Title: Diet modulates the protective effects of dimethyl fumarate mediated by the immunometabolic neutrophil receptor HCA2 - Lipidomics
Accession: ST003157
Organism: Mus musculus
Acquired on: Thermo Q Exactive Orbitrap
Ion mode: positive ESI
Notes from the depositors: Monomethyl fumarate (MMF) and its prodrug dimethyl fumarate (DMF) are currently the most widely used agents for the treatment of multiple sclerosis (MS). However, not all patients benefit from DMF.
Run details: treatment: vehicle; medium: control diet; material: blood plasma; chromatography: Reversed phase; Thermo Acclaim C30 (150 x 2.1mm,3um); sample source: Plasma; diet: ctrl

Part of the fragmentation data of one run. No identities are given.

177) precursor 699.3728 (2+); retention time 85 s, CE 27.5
99.0445 : 8 / 111.0446 : 12 / 113.0604 : 10 / 131.0709 : 11 /
133.0864 : 116 / 137.0604 : 8 / 155.0710 : 10 / 177.1128 : 25 /
199.0967 : 6 / 239.1500 : 6 / 699.3795 : 999 / 1375.7753 : 28

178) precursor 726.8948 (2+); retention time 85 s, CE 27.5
111.0447 : 114 / 133.0864 : 999 / 177.1128 : 202 / 321.1323 : 146 /
365.1582 : 202 / 409.1842 : 186 / 453.2123 : 264 / 497.2364 : 284 /
541.2634 : 279 / 585.2897 : 200 / 629.3159 : 127 / 889.4401 : 119 /
1083.5615 : 134 / 1127.5890 : 238 / 1171.6140 : 337 / 1215.6387 : 354 /
1259.6675 : 392 / 1303.6926 : 277

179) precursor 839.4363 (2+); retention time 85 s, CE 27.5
182.2144 : 50 / 839.4461 : 699 / 1639.9298 : 999 / 1640.9231 : 290

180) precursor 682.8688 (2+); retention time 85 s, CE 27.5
111.0444 : 134 / 113.0602 : 101 / 133.0864 : 999 / 177.1127 : 215 /
277.1055 : 107 / 321.1313 : 146 / 365.1598 : 160 / 390.9839 : 166 /
409.1843 : 161 / 453.2109 : 245 / 497.2372 : 291 / 541.2634 : 260 /
585.2867 : 133 / 1039.5315 : 148 / 1083.5620 : 267 / 1127.5870 : 382 /
1171.6090 : 327 / 1215.6389 : 285

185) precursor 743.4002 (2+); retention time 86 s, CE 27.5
111.0447 : 10 / 113.0605 : 8 / 131.0709 : 7 / 133.0863 : 107 /
137.0600 : 6 / 155.0709 : 8 / 175.0972 : 6 / 177.1124 : 23 /
185.1549 : 9 / 199.1344 : 11 / 323.2605 : 5 / 743.4056 : 999 /
1463.8165 : 26

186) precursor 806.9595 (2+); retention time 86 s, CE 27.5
133.0863 : 999 / 177.1127 : 279 / 199.1336 : 137 / 349.1848 : 136 /
393.2119 : 161 / 437.2377 : 227 / 481.2640 : 234 / 525.2896 : 335 /
569.3176 : 223 / 613.3461 : 195 / 1199.6711 : 142 / 1243.6927 : 165 /
1287.7111 : 251 / 1331.7366 : 297 / 1375.7617 : 334 / 1419.7955 : 300 /
1463.8187 : 168 / 1574.9010 : 155

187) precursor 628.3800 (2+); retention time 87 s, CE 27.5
87.0443 : 211 / 89.0599 : 999 / 91.9494 : 53 / 95.0495 : 77 /
99.0449 : 44 / 111.0444 : 58 / 113.0602 : 67 / 131.0704 : 43 /
133.0863 : 841 / 137.0603 : 47 / 155.0703 : 55 / 175.0966 : 41 /
177.1125 : 205 / 195.1228 : 42 / 199.0966 : 65 / 243.1231 : 52 /
283.1765 : 48 / 371.2296 : 42

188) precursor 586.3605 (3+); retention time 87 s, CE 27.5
121.1394 : 78 / 125.2223 : 77 / 131.0708 : 132 / 133.0864 : 999 /
137.0602 : 111 / 147.3817 : 80 / 155.0708 : 127 / 166.6095 : 89 /
177.1122 : 269 / 182.3754 : 105 / 199.1333 : 230 / 344.4183 : 133 /
447.1828 : 137 / 854.7343 : 152 / 951.4759 : 213 / 1040.5439 : 198 /
1235.7532 : 152 / 1354.8566 : 176

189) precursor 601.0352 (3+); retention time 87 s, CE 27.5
131.0705 : 108 / 131.8605 : 70 / 133.0863 : 999 / 155.0706 : 94 /
166.5972 : 88 / 169.0962 : 77 / 177.1123 : 281 / 180.6284 : 75 /
250.0243 : 99 / 256.3607 : 90 / 299.1406 : 297 / 366.3931 : 103 /
393.2125 : 169 / 539.7653 : 106 / 779.1023 : 136 / 1024.5619 : 142 /
1068.5909 : 185 / 1366.0913 : 128

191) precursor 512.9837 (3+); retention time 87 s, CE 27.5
110.4210 : 446 / 127.6126 : 446 / 184.0732 : 999 / 423.2340 : 706 /
518.9150 : 592 / 676.6848 : 575 / 770.5302 : 580

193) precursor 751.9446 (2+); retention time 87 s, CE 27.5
111.0444 : 99 / 113.0601 : 71 / 131.0708 : 71 / 133.0863 : 999 /
137.0601 : 62 / 155.0707 : 83 / 175.0971 : 45 / 177.1127 : 238 /
195.1234 : 42 / 239.1495 : 65 / 243.1243 : 41 / 283.1761 : 41 /
327.2028 : 50 / 1463.8247 : 284 / 1464.8247 : 448 / 1465.8243 : 103

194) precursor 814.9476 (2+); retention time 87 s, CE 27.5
133.0863 : 999 / 177.1126 : 187 / 199.1333 : 221 / 365.1576 : 164 /
409.1857 : 156 / 453.2127 : 193 / 497.2379 : 274 / 541.2627 : 313 /
585.2899 : 350 / 629.3179 : 244 / 673.3480 : 145 / 933.4713 : 127 /
1259.6572 : 281 / 1303.6929 : 384 / 1347.7173 : 427 / 1391.7451 : 459 /
1435.7659 : 366 / 1479.7925 : 293

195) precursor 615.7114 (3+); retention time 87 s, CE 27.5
131.0705 : 76 / 133.0864 : 999 / 134.0890 : 127 / 136.5237 : 53 /
139.3277 : 51 / 140.5433 : 57 / 177.1126 : 283 / 185.9019 : 87 /
191.2103 : 68 / 213.1507 : 82 / 221.1388 : 97 / 347.9378 : 97 /
507.4937 : 104 / 647.4371 : 139 / 685.1887 : 117 / 841.7204 : 115

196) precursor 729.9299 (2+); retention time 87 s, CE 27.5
111.0444 : 88 / 113.0601 : 63 / 131.0707 : 74 / 133.0863 : 999 /
137.0601 : 61 / 155.0708 : 73 / 175.0965 : 49 / 177.1127 : 246 /
195.1238 : 42 / 239.1498 : 56 / 243.1232 : 42 / 283.1762 : 52 /
327.2009 : 41 / 1419.7958 : 193 / 1420.7998 : 295 / 1421.7902 : 50

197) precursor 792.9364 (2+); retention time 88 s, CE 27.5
133.0863 : 999 / 177.1125 : 202 / 199.1335 : 254 / 321.1319 : 121 /
365.1594 : 217 / 409.1842 : 204 / 453.2097 : 242 / 497.2361 : 287 /
541.2618 : 361 / 585.2899 : 293 / 629.3188 : 256 / 977.4969 : 127 /
1215.6404 : 150 / 1259.6685 : 373 / 1303.6906 : 519 / 1347.7131 : 516 /
1391.7549 : 438 / 1435.7689 : 273

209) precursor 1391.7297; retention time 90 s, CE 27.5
101.9582 : 36 / 141.8707 : 32 / 470.8289 : 45 / 1391.7458 : 999

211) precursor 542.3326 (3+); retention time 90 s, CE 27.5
116.9064 : 265 / 133.0860 : 570 / 151.2289 : 439 / 152.9294 : 456 /
161.0511 : 375 / 227.6504 : 454 / 233.3438 : 398 / 254.7781 : 649 /
286.6851 : 464 / 293.3542 : 486 / 375.6409 : 579 / 578.3259 : 586 /
647.6191 : 639 / 1318.9305 : 999

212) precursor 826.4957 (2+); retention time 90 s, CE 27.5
131.0701 : 75 / 133.0863 : 999 / 134.0891 : 54 / 137.0597 : 56 /
155.0701 : 79 / 175.0969 : 63 / 177.1128 : 330 / 199.0967 : 49 /
199.1331 : 46 / 221.1395 : 43 / 239.1491 : 73 / 243.1234 : 51 /
283.1759 : 83 / 327.2039 : 47 / 331.1766 : 43 / 371.2287 : 43 /
1613.9023 : 44 / 1614.8734 : 51

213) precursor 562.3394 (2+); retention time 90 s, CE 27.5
87.0445 : 452 / 89.0602 : 540 / 91.9519 : 999 / 95.6831 : 195 /
119.1219 : 202 / 122.6726 : 187 / 133.0863 : 518 / 282.6806 : 230 /
390.4415 : 199 / 464.6396 : 208 / 527.6605 : 195

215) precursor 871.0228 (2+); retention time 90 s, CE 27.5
131.0704 : 72 / 133.0864 : 999 / 134.0893 : 82 / 137.0598 : 72 /
155.0700 : 75 / 175.0966 : 82 / 177.1126 : 307 / 199.1333 : 106 /
221.1386 : 55 / 239.1495 : 98 / 283.1764 : 61 / 323.2611 : 60 /
327.2007 : 48 / 371.2262 : 57 / 463.2538 : 60 / 813.6369 : 58 /
1335.3937 : 54 / 1701.9386 : 90

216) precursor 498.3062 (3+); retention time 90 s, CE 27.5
104.1074 : 519 / 150.6790 : 397 / 169.9351 : 373 / 184.0748 : 999 /
426.2462 : 430 / 429.7657 : 444 / 464.3351 : 402 / 547.6523 : 462 /
917.9657 : 453 / 990.5580 : 466

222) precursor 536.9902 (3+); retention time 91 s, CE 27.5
114.5598 : 256 / 133.0861 : 311 / 134.2274 : 200 / 149.0896 : 267 /
172.2036 : 310 / 184.0742 : 999 / 295.8017 : 312 / 355.2445 : 380 /
427.5182 : 378 / 497.2802 : 395 / 757.6317 : 471 / 879.1619 : 440 /
926.5716 : 439 / 1193.0413 : 510

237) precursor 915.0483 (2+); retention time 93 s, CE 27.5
133.0865 : 999 / 143.0692 : 90 / 177.1124 : 211 / 199.1334 : 195 /
262.5125 : 77 / 345.4080 : 101 / 482.9757 : 106 / 490.7838 : 113 /
661.6994 : 108 / 1033.3235 : 163

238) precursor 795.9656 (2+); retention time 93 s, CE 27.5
111.0443 : 60 / 112.9743 : 48 / 113.0600 : 114 / 114.5503 : 41 /
131.0704 : 127 / 133.0864 : 999 / 137.0598 : 73 / 177.1126 : 361 /
199.0982 : 80 / 199.1338 : 84 / 210.2083 : 71 / 251.7362 : 68 /
264.3318 : 90 / 287.1503 : 85 / 668.6509 : 85 / 1313.0449 : 94 /
1551.8879 : 145 / 1552.8783 : 237

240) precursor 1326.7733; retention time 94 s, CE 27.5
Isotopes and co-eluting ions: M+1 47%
91.9537 : 999 / 133.0865 : 733 / 167.8838 : 301 / 211.8434 : 333 /
616.6631 : 354 / 693.5896 : 426 / 795.4316 : 387

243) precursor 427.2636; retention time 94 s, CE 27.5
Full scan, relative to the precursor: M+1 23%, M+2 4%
427.1481 : 6 / 427.2682 : 999 / 427.3619 : 5 / 427.3894 : 6

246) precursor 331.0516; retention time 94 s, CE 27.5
81.1093 : 97 / 91.9499 : 353 / 199.0752 : 127 / 217.0875 : 112 /
217.2099 : 97 / 225.0552 : 379 / 243.0659 : 615 / 251.0335 : 88 /
261.0750 : 122 / 266.0823 : 138 / 269.0459 : 309 / 287.0560 : 999 /
305.0663 : 390 / 310.0713 : 200 / 331.0490 : 552

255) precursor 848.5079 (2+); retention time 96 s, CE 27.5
123.1173 : 44 / 131.0701 : 68 / 133.0864 : 999 / 177.1127 : 315 /
199.1327 : 82 / 219.1254 : 63 / 221.1388 : 75 / 239.1507 : 88 /
243.1232 : 75 / 327.2052 : 77 / 362.0961 : 65 / 396.1312 : 60 /
426.1976 : 68 / 492.0842 : 75 / 661.3491 : 75 / 745.2959 : 86 /
1175.2997 : 77

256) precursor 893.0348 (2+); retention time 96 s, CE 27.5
133.0864 : 999 / 158.0678 : 81 / 177.1125 : 279 / 181.2136 : 77 /
197.5550 : 90 / 199.1324 : 107 / 208.1715 : 75 / 222.1086 : 81 /
235.0508 : 93 / 259.4655 : 94 / 375.2050 : 90 / 435.8037 : 98 /
822.0528 : 132 / 1337.1953 : 127

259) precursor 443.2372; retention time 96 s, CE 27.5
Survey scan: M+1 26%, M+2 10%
85.0284 : 28 / 91.9507 : 109 / 157.8883 : 23 / 432.0499 : 24 /
443.2417 : 999

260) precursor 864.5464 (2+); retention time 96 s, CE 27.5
131.0701 : 79 / 133.0865 : 904 / 137.0605 : 80 / 177.1122 : 251 /
199.1331 : 85 / 239.1490 : 129 / 279.2332 : 109 / 283.1775 : 78 /
303.0317 : 74 / 323.2590 : 999 / 327.2040 : 80 / 375.2029 : 80 /
419.2338 : 80 / 646.3722 : 82 / 1005.4330 : 75 / 1092.2012 : 74 /
1551.6897 : 85 / 1578.8248 : 95

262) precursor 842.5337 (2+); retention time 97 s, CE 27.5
131.0707 : 114 / 133.0863 : 969 / 137.0600 : 59 / 175.0982 : 73 /
177.1127 : 279 / 239.1497 : 114 / 279.2333 : 201 / 283.1771 : 120 /
287.1511 : 61 / 321.2472 : 109 / 323.2591 : 999 / 327.2018 : 71 /
379.4081 : 75 / 419.2308 : 73 / 494.5921 : 77 / 536.5881 : 79 /
1117.4215 : 123 / 1182.9799 : 93

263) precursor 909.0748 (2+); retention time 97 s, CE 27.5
131.0698 : 103 / 133.0865 : 899 / 155.0701 : 106 / 175.0974 : 123 /
177.1125 : 351 / 199.1326 : 95 / 239.8533 : 86 / 270.2146 : 95 /
277.0786 : 95 / 283.1755 : 104 / 285.5009 : 91 / 323.2591 : 999 /
324.2628 : 250 / 341.8649 : 106 / 353.9164 : 123 / 409.5878 : 112 /
985.7216 : 161 / 1229.0502 : 189

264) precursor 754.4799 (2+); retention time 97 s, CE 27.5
105.0811 : 43 / 110.7570 : 45 / 111.0447 : 53 / 131.0713 : 43 /
133.0864 : 388 / 177.1125 : 73 / 279.2329 : 73 / 323.2589 : 272 /
345.1030 : 54 / 426.3320 : 57 / 734.8962 : 51 / 754.4815 : 999 /
967.3863 : 61

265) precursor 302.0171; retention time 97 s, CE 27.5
112.1000 : 100 / 158.0606 : 66 / 227.1187 : 999 / 270.1246 : 831

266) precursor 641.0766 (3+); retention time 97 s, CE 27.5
133.0863 : 999 / 656.9808 : 702 / 729.0652 : 671 / 957.9177 : 575 /
1059.8582 : 579

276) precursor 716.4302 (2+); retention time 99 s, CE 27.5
99.0444 : 46 / 111.0449 : 90 / 113.0607 : 57 / 131.0713 : 49 /
133.0864 : 999 / 137.0603 : 77 / 155.0714 : 98 / 177.1130 : 236 /
195.1242 : 65 / 239.1504 : 72 / 243.1241 : 51 / 283.1777 : 124 /
287.1493 : 56 / 375.2013 : 56

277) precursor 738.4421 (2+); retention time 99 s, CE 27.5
111.0446 : 88 / 113.0601 : 52 / 131.0710 : 84 / 133.0864 : 999 /
137.0604 : 75 / 155.0707 : 40 / 175.0977 : 70 / 177.1129 : 286 /
221.1396 : 51 / 239.1489 : 47 / 307.2631 : 41

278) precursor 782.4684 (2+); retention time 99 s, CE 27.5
111.0440 : 68 / 113.0598 : 54 / 131.0703 : 69 / 133.0863 : 999 /
137.0596 : 50 / 155.0703 : 123 / 175.0962 : 83 / 177.1129 : 314 /
199.0980 : 47 / 239.1504 : 109 / 283.1758 : 86 / 287.1476 : 76 /
307.2627 : 46 / 323.2597 : 92 / 371.2292 : 71 / 523.9233 : 52 /
918.4151 : 71 / 1181.1599 : 72

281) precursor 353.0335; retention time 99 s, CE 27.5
219.9998 : 115 / 225.1102 : 93 / 353.0352 : 999

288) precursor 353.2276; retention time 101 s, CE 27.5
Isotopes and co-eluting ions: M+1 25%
91.9537 : 5 / 353.2310 : 999

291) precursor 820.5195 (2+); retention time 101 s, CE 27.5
131.0706 : 114 / 133.0865 : 999 / 151.7284 : 90 / 155.0701 : 100 /
156.3891 : 94 / 177.1123 : 252 / 179.9062 : 90 / 182.4527 : 100 /
185.1530 : 100 / 221.1382 : 103 / 233.3847 : 86 / 233.5303 : 94 /
253.2510 : 95 / 279.2325 : 248 / 323.2591 : 524 / 325.0462 : 119 /
431.0044 : 138 / 623.2357 : 147

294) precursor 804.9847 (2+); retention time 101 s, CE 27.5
111.0446 : 66 / 117.0907 : 51 / 131.0706 : 72 / 133.0864 : 999 /
137.0603 : 53 / 155.0701 : 84 / 175.0976 : 50 / 177.1125 : 267 /
251.5145 : 51 / 291.5661 : 59 / 299.9555 : 53 / 371.2292 : 74 /
567.1982 : 64 / 679.7875 : 63 / 846.6976 : 70 / 901.9606 : 70 /
1079.2946 : 69 / 1191.5575 : 73

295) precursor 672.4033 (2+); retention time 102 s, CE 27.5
93.5008 : 76 / 100.7985 : 73 / 108.4725 : 70 / 111.0450 : 131 /
114.5148 : 89 / 120.0221 : 83 / 133.0863 : 999 / 155.0716 : 95 /
177.1134 : 192 / 178.0276 : 79 / 202.3001 : 89 / 235.2248 : 70 /
237.4023 : 91 / 239.1503 : 100 / 757.6977 : 95

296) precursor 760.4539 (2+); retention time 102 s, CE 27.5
113.0600 : 72 / 131.0710 : 76 / 133.0864 : 999 / 149.0255 : 44 /
157.0856 : 42 / 175.0977 : 59 / 177.1125 : 279 / 195.1246 : 56 /
221.1384 : 57 / 226.0123 : 43 / 239.1495 : 51 / 283.1761 : 68 /
284.9673 : 42 / 325.2747 : 72 / 327.2001 : 66 / 535.4406 : 44 /
942.0888 : 41 / 1401.4976 : 50

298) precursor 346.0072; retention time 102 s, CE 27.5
85.0288 : 613 / 91.9519 : 881 / 170.0499 : 589 / 232.0617 : 849 /
261.0407 : 537 / 302.0305 : 999

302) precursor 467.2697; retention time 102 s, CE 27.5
91.9500 : 99 / 110.1109 : 43 / 124.1430 : 44 / 188.2096 : 47 /
201.9782 : 57 / 467.2740 : 999

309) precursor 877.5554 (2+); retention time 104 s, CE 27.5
133.0865 : 999 / 133.1012 : 125 / 175.0981 : 171 / 177.1122 : 339 /
189.1635 : 125 / 277.2710 : 140 / 280.4808 : 144 / 283.1765 : 132 /
305.2487 : 450 / 307.2658 : 147 / 319.5765 : 145 / 323.2556 : 156 /
375.2024 : 182 / 399.6004 : 160 / 401.0050 : 153 / 483.7951 : 190 /
916.9059 : 182 / 1588.0803 : 205

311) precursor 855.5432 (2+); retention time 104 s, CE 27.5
131.0699 : 103 / 133.0864 : 999 / 135.1166 : 71 / 141.1852 : 70 /
155.0698 : 115 / 174.9788 : 82 / 176.4784 : 83 / 177.1125 : 373 /
195.1232 : 85 / 261.2215 : 120 / 263.6003 : 97 / 305.2480 : 367 /
311.2709 : 96 / 321.2447 : 128 / 323.2596 : 312 / 375.2047 : 125 /
473.7220 : 114 / 517.3406 : 107

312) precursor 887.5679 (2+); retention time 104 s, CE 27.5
133.0866 : 999 / 137.0589 : 155 / 143.2762 : 148 / 150.2885 : 133 /
177.1131 : 339 / 202.0932 : 224 / 276.2380 : 216 / 307.2640 : 260 /
325.2760 : 916 / 433.7143 : 194 / 645.8273 : 223 / 1108.5421 : 257 /
1224.6990 : 225 / 1275.2703 : 248 / 1596.5851 : 301

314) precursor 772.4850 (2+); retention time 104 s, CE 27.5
121.5091 : 82 / 133.0865 : 826 / 138.0255 : 100 / 172.2033 : 92 /
177.1130 : 221 / 197.4632 : 125 / 199.1706 : 132 / 251.7400 : 108 /
277.3525 : 130 / 317.7248 : 147 / 323.2600 : 261 / 331.2673 : 178 /
407.1613 : 159 / 445.6946 : 140 / 772.4919 : 999

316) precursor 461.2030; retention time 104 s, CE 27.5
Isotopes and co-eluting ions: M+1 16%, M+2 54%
63.7258 : 219 / 77.5608 : 214 / 88.9707 : 229 / 91.9476 : 510 /
91.9537 : 999 / 119.5178 : 227 / 144.7605 : 242 / 167.6217 : 227

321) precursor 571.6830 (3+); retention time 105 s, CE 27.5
132.9016 : 514 / 140.3904 : 549 / 171.3854 : 537 / 190.3971 : 602 /
316.0501 : 766 / 567.2758 : 789 / 687.0137 : 970 / 748.2422 : 839 /
910.8220 : 874 / 997.2227 : 999

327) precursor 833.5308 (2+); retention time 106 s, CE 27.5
133.0864 : 999 / 177.1126 : 191 / 281.9294 : 130 / 283.1778 : 130 /
305.2485 : 405 / 321.2420 : 158 / 323.2608 : 367 / 349.3432 : 155 /
358.3007 : 139 / 363.3193 : 130 / 442.7180 : 131 / 537.7700 : 144 /
610.1066 : 144 / 744.1709 : 162 / 979.7857 : 202 / 1007.8321 : 167 /
1174.9144 : 166 / 1528.9355 : 213

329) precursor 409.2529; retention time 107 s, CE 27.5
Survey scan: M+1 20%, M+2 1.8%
91.9492 : 5 / 409.2577 : 999

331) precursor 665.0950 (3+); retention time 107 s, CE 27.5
138.1826 : 371 / 151.0605 : 411 / 165.1950 : 365 / 177.1125 : 736 /
202.0683 : 514 / 242.7510 : 499 / 469.4356 : 618 / 557.3856 : 592 /
755.8107 : 715 / 1464.5018 : 999

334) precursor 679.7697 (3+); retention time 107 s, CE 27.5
161.4516 : 422 / 170.7599 : 365 / 177.1118 : 687 / 246.8344 : 523 /
267.4004 : 568 / 307.2643 : 999 / 315.0806 : 927 / 321.6733 : 584 /
322.8828 : 657 / 403.6181 : 592 / 531.0704 : 654 / 1129.9744 : 850 /
1294.2428 : 708 / 1860.5273 : 825 / 1981.3647 : 761

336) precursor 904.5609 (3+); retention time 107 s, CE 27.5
207.3399 : 364 / 242.1170 : 398 / 262.3958 : 432 / 307.2645 : 999 /
323.2589 : 675 / 325.2769 : 573 / 350.5299 : 434 / 492.2503 : 511 /
705.5991 : 600 / 1019.7205 : 639 / 2369.2942 : 717 / 2525.0767 : 868

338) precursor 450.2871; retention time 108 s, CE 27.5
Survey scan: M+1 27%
50.0321 : 43 / 60.9979 : 20 / 91.9514 : 77 / 102.9696 : 21 /
450.2925 : 999

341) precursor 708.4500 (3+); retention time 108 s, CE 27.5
177.1124 : 999 / 177.6529 : 406 / 202.9762 : 460 / 217.5570 : 432 /
252.4810 : 553 / 274.2838 : 440 / 283.1752 : 750 / 293.9424 : 535 /
323.2604 : 654 / 470.9328 : 546

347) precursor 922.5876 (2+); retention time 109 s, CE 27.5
133.0865 : 999 / 135.1165 : 74 / 165.1630 : 83 / 167.3349 : 88 /
177.1127 : 241 / 183.3570 : 90 / 285.5051 : 117 / 307.2637 : 917 /
315.0848 : 133 / 323.2596 : 220 / 380.7326 : 114 / 553.4221 : 124 /
654.4393 : 147 / 982.3778 : 143 / 1097.0366 : 143 / 1108.9233 : 135 /
1111.6674 : 146 / 1242.4479 : 144

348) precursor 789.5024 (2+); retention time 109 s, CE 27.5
110.5142 : 87 / 114.7449 : 95 / 133.0865 : 999 / 163.3313 : 130 /
177.1133 : 297 / 200.0011 : 127 / 259.2141 : 156 / 261.2215 : 186 /
305.2494 : 185 / 323.2599 : 419 / 369.1847 : 176 / 525.1736 : 183 /
569.5314 : 227 / 753.4727 : 770 / 947.6169 : 210

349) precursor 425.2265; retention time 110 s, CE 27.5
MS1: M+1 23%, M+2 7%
91.9510 : 311 / 106.1329 : 89 / 198.8685 : 93 / 425.2314 : 999

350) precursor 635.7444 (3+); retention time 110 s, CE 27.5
133.0856 : 242 / 141.0882 : 169 / 169.9599 : 171 / 181.1558 : 174 /
203.4961 : 208 / 240.7151 : 191 / 256.0851 : 199 / 331.1235 : 214 /
372.5099 : 284 / 501.1380 : 646 / 545.1362 : 274 / 559.1520 : 489 /
563.1398 : 343 / 574.1707 : 999 / 618.1602 : 442 / 630.1000 : 263 /
654.1803 : 354 / 778.1185 : 266

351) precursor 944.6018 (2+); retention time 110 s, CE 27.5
133.0864 : 999 / 133.2739 : 100 / 136.5329 : 74 / 155.0709 : 100 /
177.1128 : 291 / 243.1187 : 110 / 253.8716 : 97 / 256.5484 : 104 /
279.0284 : 109 / 307.2639 : 630 / 323.2583 : 259 / 343.3041 : 119 /
621.2203 : 147 / 1332.8423 : 171 / 1413.9545 : 149 / 1836.4701 : 196

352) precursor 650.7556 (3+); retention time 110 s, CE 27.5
177.1120 : 81 / 236.6991 : 102 / 258.1371 : 87 / 307.2641 : 258 /
315.0810 : 999 / 318.0081 : 115 / 359.0440 : 789 / 390.1649 : 122 /
1177.4924 : 152 / 1823.5922 : 164 / 1933.4741 : 194

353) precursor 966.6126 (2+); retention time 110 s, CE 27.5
133.0859 : 999 / 133.9392 : 225 / 134.7871 : 204 / 137.0600 : 238 /
176.2033 : 217 / 177.1128 : 443 / 178.1234 : 276 / 204.4767 : 285 /
245.0301 : 297 / 307.2649 : 987 / 323.2622 : 343 / 1028.3684 : 378 /
1745.7687 : 370 / 1784.1721 : 404

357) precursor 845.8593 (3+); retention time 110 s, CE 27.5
177.1128 : 999 / 199.1331 : 463 / 251.2527 : 383 / 256.1358 : 369 /
283.1762 : 504 / 307.2630 : 781 / 325.2740 : 617 / 327.2045 : 589 /
361.2748 : 510 / 493.3748 : 472 / 753.0451 : 526 / 1464.1406 : 636 /
1532.7743 : 595

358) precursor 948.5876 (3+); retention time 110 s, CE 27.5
318.4146 : 657 / 323.2599 : 622 / 356.2185 : 652 / 681.5045 : 817 /
1176.7615 : 821 / 1953.5133 : 999

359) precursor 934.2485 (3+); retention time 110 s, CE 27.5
234.8311 : 552 / 283.0053 : 585 / 307.2638 : 871 / 323.2638 : 963 /
463.2519 : 839 / 470.5947 : 706 / 1272.3127 : 999 / 1511.6525 : 838 /
1587.2903 : 871

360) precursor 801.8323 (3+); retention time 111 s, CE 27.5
177.1122 : 670 / 177.5521 : 623 / 218.9980 : 502 / 254.9874 : 537 /
321.2482 : 818 / 722.9086 : 742 / 1834.4413 : 999

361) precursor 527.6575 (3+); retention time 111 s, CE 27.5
117.4612 : 382 / 219.1751 : 692 / 255.8673 : 552 / 256.3975 : 606 /
270.0551 : 653 / 315.7138 : 639 / 481.8221 : 962 / 548.7134 : 717 /
910.7985 : 898 / 1276.7725 : 999 / 1464.1265 : 872

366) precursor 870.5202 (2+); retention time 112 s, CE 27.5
131.0700 : 90 / 133.0863 : 999 / 137.0591 : 54 / 142.8084 : 61 /
161.4805 : 58 / 175.0975 : 63 / 177.1121 : 289 / 180.9185 : 78 /
239.1487 : 103 / 255.4065 : 89 / 307.2641 : 121 / 309.2806 : 82 /
338.1564 : 84 / 945.6014 : 101 / 1082.5507 : 116 / 1228.1744 : 136

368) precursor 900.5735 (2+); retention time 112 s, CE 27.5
131.0706 : 65 / 133.0864 : 967 / 137.0600 : 113 / 146.5565 : 68 /
155.0702 : 85 / 177.1123 : 296 / 239.1485 : 80 / 243.1235 : 85 /
245.2283 : 67 / 289.2557 : 92 / 307.2636 : 999 / 323.2589 : 221 /
324.2617 : 87 / 340.5157 : 70 / 507.2863 : 71 / 520.9725 : 80 /
594.2720 : 85 / 604.0068 : 78
